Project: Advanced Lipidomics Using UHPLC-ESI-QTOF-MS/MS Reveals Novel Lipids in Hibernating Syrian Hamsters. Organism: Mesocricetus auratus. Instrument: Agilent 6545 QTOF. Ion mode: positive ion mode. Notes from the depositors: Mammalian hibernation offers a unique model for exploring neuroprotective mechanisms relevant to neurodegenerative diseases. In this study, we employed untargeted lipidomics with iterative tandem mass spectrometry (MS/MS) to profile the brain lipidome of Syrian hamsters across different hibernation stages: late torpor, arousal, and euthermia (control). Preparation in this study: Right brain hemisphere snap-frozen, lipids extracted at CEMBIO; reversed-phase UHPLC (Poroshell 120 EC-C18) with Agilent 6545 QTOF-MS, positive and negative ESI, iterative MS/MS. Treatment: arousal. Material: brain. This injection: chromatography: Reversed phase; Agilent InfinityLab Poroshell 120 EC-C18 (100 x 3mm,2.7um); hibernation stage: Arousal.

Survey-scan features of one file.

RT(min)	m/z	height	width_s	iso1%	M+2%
7.01	381.340	5.6e2	20	-	-
7.05	764.522	3.5e3	8	46	18
7.06	119.050	5.8e2	20	-	-
7.08	782.569	3.7e3	9	48	-
7.08	810.573	9.1e2	6	52	-
7.08	190.125	5.7e2	33	-	-
7.08	131.006	5.1e2	41	-	-
7.10	752.601	1.3e3	7	51	-
7.10	854.539	9.3e2	8	50	-
7.10	558.471	8.7e2	9	-	-
7.10	599.499	7.4e2	7	-	-
7.10	132.102	6.5e2	17	-	-
7.11	730.618	3.3e3	7	47	14
7.11	838.539	1.9e3	8	47	19
7.11	551.504	1.5e3	8	42	-
7.11	730.536	1.3e3	22	52	-
7.11	610.576	5.1e2	19	-	-
7.13	568.541	3.1e3	10	37	-
7.13	885.546	1.1e3	11	77	-
7.13	510.488	8.7e2	8	46	-
7.13	495.487	5.9e2	24	-	-
7.15	603.534	3.4e3	9	53	11
7.15	645.498	7.9e2	32	-	-
7.15	532.470	6.2e2	8	-	-
7.15	492.477	6.1e2	8	-	-
7.15	497.466	6.1e2	41	-	-
7.15	101.060	6.1e2	20	-	-
7.16	814.539	1.7e3	12	50	-
7.16	240.153	6.3e2	7	-	-
7.16	778.536	6.0e2	7	-	-
7.18	468.489	2.1e3	33	31	-
7.18	590.598	1.0e3	24	48	-
7.18	907.528	8.2e2	9	59	-
7.18	864.556	6.5e2	8	-	-
7.20	445.374	9.5e2	9	-	-
7.20	178.125	9.5e2	29	-	-
7.23	437.352	3.9e3	17	-	-
7.23	642.593	1.3e3	22	-	-
7.23	914.638	8.3e2	8	-	-
7.23	699.550	8.1e2	19	-	-
7.23	334.223	5.8e2	109	-	-
7.23	111.044	5.2e2	8	-	-
7.23	466.367	5.0e2	16	-	-
7.25	856.585	3.5e3	8	56	-
7.25	814.605	2.5e3	6	57	-
7.25	713.567	1.8e3	16	57	-
7.25	761.627	1.7e3	5	38	-
7.25	667.527	8.7e2	8	-	-
7.25	1039.524	8.4e2	7	-	-
7.25	1029.515	6.5e2	6	55	-
7.25	421.360	6.4e2	115	-	-
7.25	852.621	6.2e2	8	-	-
7.25	559.430	5.5e2	25	-	-
7.26	794.569	2.2e3	8	56	-
7.26	744.555	2.2e3	8	41	-
7.26	793.496	1.7e3	9	52	-
7.26	749.532	1.2e3	8	54	-
7.26	881.602	1.2e3	9	-	-
7.26	840.575	1.2e3	5	-	-
7.26	767.556	1.1e3	7	48	-
7.26	953.509	1.0e3	9	65	-
7.26	371.359	7.5e2	13	-	-
7.26	823.551	7.1e2	5	-	-
7.26	875.498	6.8e2	26	-	-
7.26	263.081	6.8e2	11	-	-
7.26	583.324	6.4e2	6	-	-
7.26	1017.506	6.2e2	8	-	-
7.26	659.516	6.0e2	56	-	-
7.26	776.573	6.0e2	34	-	-
7.26	1051.487	5.5e2	6	-	-
7.26	386.381	5.1e2	45	-	-
7.28	1013.530	3.2e3	8	52	19
7.28	1119.476	2.8e3	7	60	30
7.28	973.515	2.3e3	8	62	-
7.28	672.538	2.2e3	10	45	-
7.28	651.534	1.8e3	11	-	-
7.28	658.526	1.4e3	6	-	-
7.28	834.589	1.4e3	8	-	-
7.28	740.523	1.1e3	8	52	-
7.28	925.519	8.6e2	7	-	-
7.28	621.470	8.1e2	5	-	-
7.28	1201.479	7.5e2	5	73	-
7.28	1035.512	7.3e2	7	57	-
7.28	1095.534	7.3e2	8	-	-
7.28	989.486	7.2e2	6	-	-
7.28	226.180	6.8e2	11	-	-
7.28	845.527	6.6e2	7	-	-
7.28	1307.420	6.1e2	5	-	-
7.28	184.073	5.5e2	16	-	-
7.28	1203.461	5.3e2	5	97	-
7.28	878.600	5.1e2	9	-	-
7.30	771.515	4.7e3	7	43	12
7.30	410.435	1.8e3	51	36	-
7.30	620.467	1.2e3	7	-	-
7.30	564.429	9.0e2	13	-	-
7.30	803.569	7.6e2	7	77	-
7.30	548.503	6.4e2	25	-	-
7.30	518.403	6.0e2	7	-	-
7.30	632.437	5.7e2	8	-	-
7.31	383.330	2.7e3	8	28	-
7.31	728.520	2.6e3	8	59	-
7.31	381.315	2.0e3	9	33	-
7.31	686.554	1.1e3	11	46	-
7.31	718.536	9.1e2	8	-	-
7.31	399.356	8.2e2	139	-	-
7.31	361.223	6.8e2	26	-	-
7.31	186.995	5.5e2	153	-	-
7.31	292.960	5.4e2	5	-	-
7.31	226.988	5.3e2	6	-	-
7.33	370.354	3.3e3	10	-	-
7.33	544.456	2.3e3	17	38	-
7.33	385.345	1.1e3	10	-	-
7.33	652.538	9.1e2	12	-	-
7.33	178.130	7.9e2	13	-	-
7.33	324.229	6.0e2	12	-	-
7.35	742.583	2.0e3	8	49	-
7.35	724.572	1.5e3	7	-	-
7.35	653.548	1.0e3	10	-	-
7.35	716.554	8.5e2	17	-	-
7.35	771.569	7.8e2	13	-	-
7.35	728.581	7.2e2	10	-	-
7.35	822.574	6.1e2	10	-	-
7.35	355.368	5.4e2	63	-	-
7.35	715.510	5.3e2	13	-	-
7.36	1672.077	1.6e3	5	96	52
7.36	800.635	1.5e3	9	60	-
7.36	770.570	9.7e2	9	-	-
7.36	400.344	6.9e2	77	-	-
7.38	1090.437	1.5e3	15	62	-
7.38	874.497	8.6e2	19	-	-
7.38	431.290	6.2e2	13	-	-
7.38	228.195	5.9e2	23	-	-
7.38	867.264	5.1e2	6	-	-
7.40	882.600	4.1e3	9	67	22
7.40	444.308	2.9e3	16	30	-
7.40	415.274	2.8e3	16	30	-
7.40	892.617	2.4e3	6	48	-
7.40	906.294	1.2e3	5	78	-
7.40	944.480	8.7e2	18	56	-
7.40	1172.439	7.6e2	12	-	-
7.40	820.584	7.1e2	25	-	-
7.40	665.444	7.0e2	5	-	-
7.40	433.284	6.2e2	46	-	-
7.40	652.411	5.9e2	56	-	-
7.40	667.604	5.8e2	12	-	-
7.40	1331.748	5.6e2	5	-	-
7.40	960.450	5.6e2	19	-	-
7.40	103.955	5.4e2	7	-	-
7.40	1342.739	5.2e2	4	-	-
7.40	1066.492	5.2e2	15	-	-
7.40	1022.446	5.2e2	11	-	-
7.41	518.493	3.3e3	8	37	-
7.41	700.571	2.3e3	9	49	-
7.41	940.653	1.9e3	7	46	-
7.41	864.266	1.3e3	7	-	-
7.41	905.292	1.2e3	8	-	-
7.41	1000.475	9.3e2	20	61	-
7.41	965.484	7.7e2	15	-	-
7.41	666.602	7.6e2	25	-	-
7.41	811.583	5.0e2	9	-	-
7.43	984.492	4.4e3	17	50	22
7.43	558.485	4.0e3	7	36	-
7.43	722.554	3.9e3	7	48	-
7.43	682.556	1.3e3	10	60	38
7.43	254.138	8.8e2	68	-	-
7.43	1612.128	6.8e2	6	122	-
7.43	381.338	5.5e2	11	-	-
7.43	211.143	5.2e2	58	-	-
7.45	1039.315	3.8e3	8	101	94
7.45	998.288	3.1e3	6	96	75
7.45	913.529	1.2e3	9	61	-
7.45	886.514	1.1e3	8	-	-
7.45	1016.500	9.4e2	20	-	-
7.45	540.303	8.6e2	14	-	-
7.45	910.477	8.2e2	19	64	-
7.45	868.542	5.9e2	12	-	-
7.46	844.524	2.2e3	9	63	20
7.46	468.489	1.7e3	33	-	-
7.46	936.548	1.2e3	9	62	-
7.46	865.522	1.2e3	9	55	-
7.46	896.479	7.2e2	28	-	-
7.46	987.468	6.8e2	16	-	-
7.46	959.495	6.1e2	5	-	-
7.46	465.388	5.2e2	16	-	-
7.46	1305.765	5.0e2	5	-	-
7.48	585.482	1.5e3	26	-	-
7.48	790.542	9.6e2	5	-	-
7.48	252.123	5.1e2	16	-	-
7.48	409.373	5.1e2	8	-	-
7.50	603.534	3.2e3	12	50	-
7.50	772.527	1.8e3	10	57	24
7.50	819.511	6.5e2	6	-	-
7.50	1596.896	6.4e2	7	81	-
7.50	465.331	6.3e2	54	-	-
7.50	192.138	5.1e2	18	-	-
7.50	240.154	5.1e2	11	-	-
7.51	794.513	6.2e2	7	-	-
7.51	133.086	5.8e2	26	-	-
7.51	793.563	5.1e2	7	-	-
7.53	797.530	9.1e2	14	73	-
7.53	746.512	7.8e2	10	-	-
7.53	428.377	6.8e2	24	-	-
7.53	389.396	6.4e2	94	-	-
7.53	586.482	6.4e2	20	-	-
7.53	202.181	6.3e2	11	-	-
7.53	787.641	5.5e2	9	-	-
7.53	542.514	5.4e2	7	-	-
7.55	1235.843	4.6e3	7	77	40
7.55	1194.816	1.8e3	7	80	41
7.55	850.606	1.5e3	9	46	-
7.55	829.014	5.1e2	7	-	-
7.55	600.325	5.0e2	9	-	-
7.56	857.600	1.8e3	9	-	-
7.56	942.482	1.1e3	23	81	-
7.56	799.547	1.0e3	8	-	-
7.56	881.602	6.6e2	8	-	-
7.56	843.512	5.9e2	5	-	-
7.58	628.537	1.8e3	8	29	-
7.58	816.574	1.2e3	7	47	-
7.58	796.525	8.4e2	20	-	-
7.58	812.494	8.3e2	7	-	-
7.58	740.522	6.8e2	14	54	-
7.58	469.491	6.3e2	44	-	-
7.58	900.495	5.6e2	19	68	-
7.60	641.545	5.7e2	38	-	-
7.61	372.322	7.0e2	99	-	-
7.61	210.196	5.9e2	25	-	-
7.63	839.513	1.1e3	17	-	-
7.63	450.341	8.0e2	29	-	-
7.65	862.538	4.3e3	9	56	22
7.65	779.569	1.1e3	8	-	-
7.65	855.492	1.1e3	22	-	-
7.65	936.568	7.1e2	11	-	-
7.65	122.055	5.8e2	13	-	-
7.65	344.298	5.5e2	8	-	-
7.65	1600.055	5.0e2	7	110	-
7.66	898.606	2.7e3	8	64	22
7.66	884.520	1.6e3	9	56	-
7.66	802.478	1.1e3	8	50	-
7.66	936.492	9.0e2	28	-	-
7.66	870.539	8.4e2	21	56	-
7.66	906.479	7.9e2	9	-	-
7.66	893.466	7.7e2	10	75	-
7.66	1496.066	7.1e2	5	73	-
7.66	202.217	6.5e2	55	-	-
7.66	844.618	6.4e2	6	-	-
7.66	776.574	5.6e2	49	-	-
7.66	1078.438	5.1e2	7	-	-
7.68	850.475	1.7e3	8	48	-
7.68	996.433	1.7e3	9	64	-
7.68	1528.036	1.7e3	6	84	48
7.68	868.617	1.5e3	8	68	-
7.68	848.478	1.2e3	9	66	-
7.68	916.485	9.2e2	8	58	-
7.68	988.492	8.2e2	16	49	-
7.68	178.132	7.5e2	6	-	-
7.68	939.540	6.7e2	8	-	-
7.68	383.269	6.4e2	44	-	-
7.68	515.347	6.3e2	48	-	-
7.68	175.119	6.3e2	66	-	-
7.68	930.482	6.1e2	8	-	-
7.68	1551.019	6.0e2	5	-	-
7.68	1552.050	5.6e2	5	-	-
7.70	832.507	3.6e3	21	55	-
7.70	854.489	2.0e3	25	-	-
7.70	741.598	8.9e2	22	-	-
7.70	894.634	7.4e2	10	-	-
7.70	251.185	5.8e2	22	-	-
7.70	824.458	5.3e2	6	-	-
7.70	866.446	5.2e2	7	-	-
7.70	298.347	5.0e2	14	-	-
7.71	429.376	1.1e3	62	-	-
7.71	411.318	5.2e2	16	-	-
7.71	457.410	5.0e2	34	-	-
7.73	132.102	6.3e2	25	-	-
7.73	937.496	5.5e2	15	-	-
7.75	858.599	3.3e3	9	48	18
7.75	754.619	2.7e3	9	54	-
7.75	846.597	7.6e2	19	64	-
7.75	1547.086	5.6e2	4	-	-
7.76	785.643	3.3e3	9	26	-
7.76	726.587	2.6e3	8	-	-
7.76	794.612	1.9e3	8	45	-
7.76	896.549	1.2e3	8	61	-
7.76	916.653	1.1e3	10	60	-
7.78	886.554	4.6e3	8	50	-
7.78	820.525	4.3e3	7	44	21
7.78	772.629	3.2e3	9	46	17
7.78	912.549	2.3e3	8	53	-
7.78	1564.130	1.5e3	7	94	49
7.78	805.051	1.5e3	7	-	-
7.78	992.497	1.4e3	9	56	-
7.78	950.509	1.1e3	8	52	-
7.78	844.542	1.0e3	8	50	-
7.78	712.489	8.5e2	9	47	-
7.78	922.626	6.7e2	8	78	-
7.78	449.394	6.0e2	83	-	-
7.78	853.521	5.9e2	5	-	-
7.78	911.551	5.6e2	8	-	-
7.78	708.576	5.4e2	10	-	-
7.80	889.529	2.0e3	9	69	-
7.80	540.304	1.4e3	10	42	-
7.80	846.540	1.2e3	11	68	-
7.80	878.490	9.0e2	26	-	-
7.80	445.380	8.7e2	36	-	-
7.80	1514.113	8.6e2	4	78	-
7.80	600.325	8.5e2	9	-	-
7.80	779.544	6.0e2	7	134	-
7.80	984.550	5.8e2	8	-	-
7.80	734.470	5.5e2	6	-	-
7.81	620.572	1.6e3	14	47	-
7.81	721.550	1.5e3	10	52	-
7.81	896.606	5.4e2	10	-	-
7.83	748.528	4.2e3	10	48	15
7.83	798.644	2.0e3	9	59	-
7.83	780.634	1.7e3	8	53	-
7.83	770.509	1.4e3	11	62	-
7.83	820.625	1.4e3	10	47	-
7.83	922.565	6.6e2	7	63	-
7.83	1572.100	6.2e2	5	92	-
7.85	727.583	1.6e3	36	-	-
7.85	856.506	1.4e3	19	-	-
7.85	401.347	9.8e2	70	-	-
7.85	768.552	5.4e2	6	-	-
7.85	383.330	5.1e2	51	-	-
7.86	826.606	1.2e3	8	72	-
7.86	389.259	6.5e2	109	-	-
7.88	916.505	1.8e3	9	55	-
7.88	1022.449	1.4e3	10	61	-
7.88	874.494	1.0e3	9	46	98
7.88	919.481	6.4e2	8	61	-
7.90	629.550	7.5e2	11	-	-
7.90	857.510	6.9e2	24	-	-
7.90	932.490	5.3e2	10	-	-
7.90	184.073	5.2e2	19	-	-
7.91	636.577	6.9e2	34	-	-
7.91	272.258	6.3e2	41	-	-
7.93	178.124	9.4e2	25	-	-
7.93	252.123	5.7e2	76	-	-
7.93	879.493	5.5e2	15	-	-
7.95	605.453	1.9e3	26	41	-
7.95	547.399	1.4e3	25	-	-
7.96	445.369	3.7e3	9	29	-
7.96	463.316	7.3e2	106	-	-
7.96	273.184	5.9e2	82	-	-
7.98	582.557	8.8e2	8	-	-
7.98	968.498	8.3e2	13	55	-
7.98	130.086	7.1e2	19	-	-
7.98	915.543	6.4e2	5	-	-
7.98	1018.504	5.1e2	11	-	-
7.98	154.141	5.1e2	15	-	-
8.00	858.600	3.5e3	8	46	18
8.00	862.554	2.7e3	11	46	-
8.00	760.487	1.7e3	9	37	-
8.00	912.568	1.4e3	9	46	-
8.00	654.603	9.5e2	21	-	-
8.00	571.429	6.8e2	72	-	-
8.00	869.465	6.7e2	10	-	-
8.00	749.613	6.5e2	7	-	-
8.00	548.403	6.2e2	19	-	-
8.00	938.562	6.1e2	7	-	-
8.00	926.508	6.0e2	10	-	-
8.00	566.318	5.5e2	8	-	-
8.01	738.504	2.9e3	9	41	-
8.01	774.575	1.5e3	8	48	-
8.01	796.524	1.2e3	8	49	-
8.01	826.475	1.2e3	10	52	-
8.01	888.548	1.1e3	9	50	-
8.01	865.529	1.0e3	8	-	-
8.01	822.540	8.8e2	10	-	-
8.01	936.642	8.5e2	6	56	-
8.01	577.519	8.2e2	12	-	-
8.01	824.479	7.5e2	6	-	-
8.01	917.656	5.8e2	5	-	-
8.01	599.502	4.9e2	10	-	-
8.03	866.489	2.2e3	10	50	24
8.03	706.537	1.8e3	9	43	-
8.03	972.433	1.8e3	7	49	-
8.03	724.568	1.1e3	10	72	-
8.03	424.339	9.0e2	16	-	-
8.03	878.638	8.9e2	7	53	-
8.03	1480.035	8.4e2	6	85	-
8.03	573.462	8.1e2	122	-	-
8.03	778.477	6.7e2	7	-	-
8.03	133.086	6.6e2	31	-	-
8.03	805.618	6.5e2	7	-	-
8.03	892.485	6.2e2	9	-	-
8.03	882.484	5.8e2	6	-	-
8.03	964.485	5.7e2	7	-	-
8.03	338.255	5.4e2	18	-	-
8.05	734.613	1.1e3	8	48	-
8.05	641.546	5.4e2	14	-	-
8.05	361.223	5.1e2	41	-	-
8.06	820.585	3.4e3	9	50	-
8.06	739.571	9.8e2	8	-	-
8.06	485.440	5.2e2	67	-	-
8.08	702.586	7.6e2	8	-	-
8.10	238.093	9.1e2	440	-	-
8.11	756.634	4.0e3	8	48	-
8.11	880.554	1.0e3	7	-	-
